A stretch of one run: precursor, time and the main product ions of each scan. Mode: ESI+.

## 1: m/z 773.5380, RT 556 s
# large (>20%)
773.539
# small (<20%)
226.951	158.963	362.931	336.923	200.954	90.977	362.853	294.869	404.921	294.943	378.920	368.891	320.862	436.875	676.930	228.958	232.915	742.476

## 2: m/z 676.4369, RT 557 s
# large (>20%)
676.436	200.953
# small (<20%)
336.926	226.951	674.756	227.200	216.926	158.965	268.938

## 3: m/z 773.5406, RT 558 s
# large (>20%)
773.535	226.951
# small (<20%)
200.953	362.927	158.963	336.930	362.861	216.920	310.926	320.857	294.859	174.954	404.916	430.911	294.939	218.921	378.914	368.882	90.977	430.842	654.916

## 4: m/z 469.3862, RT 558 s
# large (>20%)
469.388
# small (<20%)
200.952	184.890	158.964

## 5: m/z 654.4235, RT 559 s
# large (>20%)
654.423
# small (<20%)
227.203	226.952	184.890	252.876	200.951	320.867	346.786	174.954	216.925	651.425	617.881	90.980

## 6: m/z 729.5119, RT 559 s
# large (>20%)
729.513
# small (<20%)
226.952	320.867	388.852	200.952	252.881	90.977	727.473	456.837	632.409	685.434	80.948	686.436	727.975	336.933	727.532	158.966	216.926

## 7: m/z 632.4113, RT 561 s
# large (>20%)
632.411
# small (<20%)
226.952	158.964	90.976	227.202	294.864	200.953	612.380	430.838	294.937	612.051	184.893	362.853

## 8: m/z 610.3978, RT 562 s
# large (>20%)
610.397
# small (<20%)
200.953	227.201	336.925	226.950

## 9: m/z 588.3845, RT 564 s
# large (>20%)
588.384
# small (<20%)
227.201	184.890	252.877

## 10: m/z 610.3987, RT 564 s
# large (>20%)
200.953	610.400
# small (<20%)
336.926	158.964	226.953	64.979	404.913	216.929	268.942

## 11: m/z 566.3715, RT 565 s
# large (>20%)
566.371
# small (<20%)
226.951	158.964	227.202	90.977

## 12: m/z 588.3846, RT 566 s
# large (>20%)
588.384
# small (<20%)
252.876	200.953	320.865	184.889	158.964	216.924	226.953	90.978	250.882	192.926

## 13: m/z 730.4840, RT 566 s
# large (>20%)
730.486
# small (<20%)
581.357	581.860	252.875	320.864	388.851	226.952	200.954	582.360	158.965	566.373	90.977	190.926	394.899	456.831	321.864	362.931	727.497	686.442	227.953	690.496	684.073	728.505

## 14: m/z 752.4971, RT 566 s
# large (>20%)
752.495	226.951	216.923
# small (<20%)
158.964	603.374	218.920	709.380	284.913	566.365	200.952	420.888	410.848	478.863	750.501	252.877	603.881	362.923	184.887	412.857

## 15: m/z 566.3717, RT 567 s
# large (>20%)
566.371
# small (<20%)
226.951	158.964	90.978	227.201	310.312

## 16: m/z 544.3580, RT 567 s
# large (>20%)
544.358
# small (<20%)
200.952	252.877	227.205	226.879	184.887

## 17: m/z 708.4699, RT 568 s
# large (>20%)
708.472	559.344	200.953
# small (<20%)
559.849	226.950	158.964	544.362	336.925	544.858	560.350	174.955	184.892	252.879	705.461	706.458	378.914	232.914

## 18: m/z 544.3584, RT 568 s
# large (>20%)
544.358
# small (<20%)
200.953	216.923	227.200	226.877	252.877	294.861	184.890	158.966	541.540	90.978

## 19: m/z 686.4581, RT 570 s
# large (>20%)
686.457	226.951	200.953
# small (<20%)
216.923	158.964	218.918	90.977	683.445	537.330	352.895	497.352	280.896

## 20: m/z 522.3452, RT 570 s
# large (>20%)
522.344
# small (<20%)
184.889	252.877	90.978	320.858	185.888	216.917

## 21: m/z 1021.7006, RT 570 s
# large (>20%)
1021.700
# small (<20%)
226.952	227.201

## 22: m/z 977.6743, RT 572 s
# large (>20%)
977.675
# small (<20%)
226.953

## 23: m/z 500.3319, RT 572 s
# large (>20%)
158.964	500.331	226.951	90.977	184.889	252.877
# small (<20%)
226.876	320.859	182.897	294.938

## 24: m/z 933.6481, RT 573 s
# large (>20%)
933.648

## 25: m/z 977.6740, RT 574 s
# large (>20%)
977.675
# small (<20%)
226.953	158.965	200.952	362.927	933.646	430.915	336.922	640.840	504.856	294.940	378.910	436.869	90.979	934.653	228.206	472.903	218.916	566.813	310.926	216.923	540.881	268.938	430.839	634.877

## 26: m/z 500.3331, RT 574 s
# large (>20%)
158.963	226.951	90.977	184.890	252.875
# small (<20%)
497.376	320.862	226.873	253.879

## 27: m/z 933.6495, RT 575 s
# large (>20%)
933.649
# small (<20%)
226.951

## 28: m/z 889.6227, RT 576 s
# large (>20%)
889.622

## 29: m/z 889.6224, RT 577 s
# large (>20%)
889.622

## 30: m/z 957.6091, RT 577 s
# large (>20%)
889.623	890.624
# small (<20%)
226.952	891.622	954.690	953.691	158.964	200.951	378.915	955.702	90.977	446.903	216.925	892.629	410.856	362.922	420.885	294.939

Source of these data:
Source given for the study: Marine Sediment
Mass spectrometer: impact
Study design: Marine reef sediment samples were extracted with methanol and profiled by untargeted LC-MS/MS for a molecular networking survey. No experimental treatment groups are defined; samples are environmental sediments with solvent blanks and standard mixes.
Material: marine reef sediment
Method: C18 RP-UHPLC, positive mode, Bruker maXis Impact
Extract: 50% methanol
Dataset: SEED Sediment Samples Dec 2018
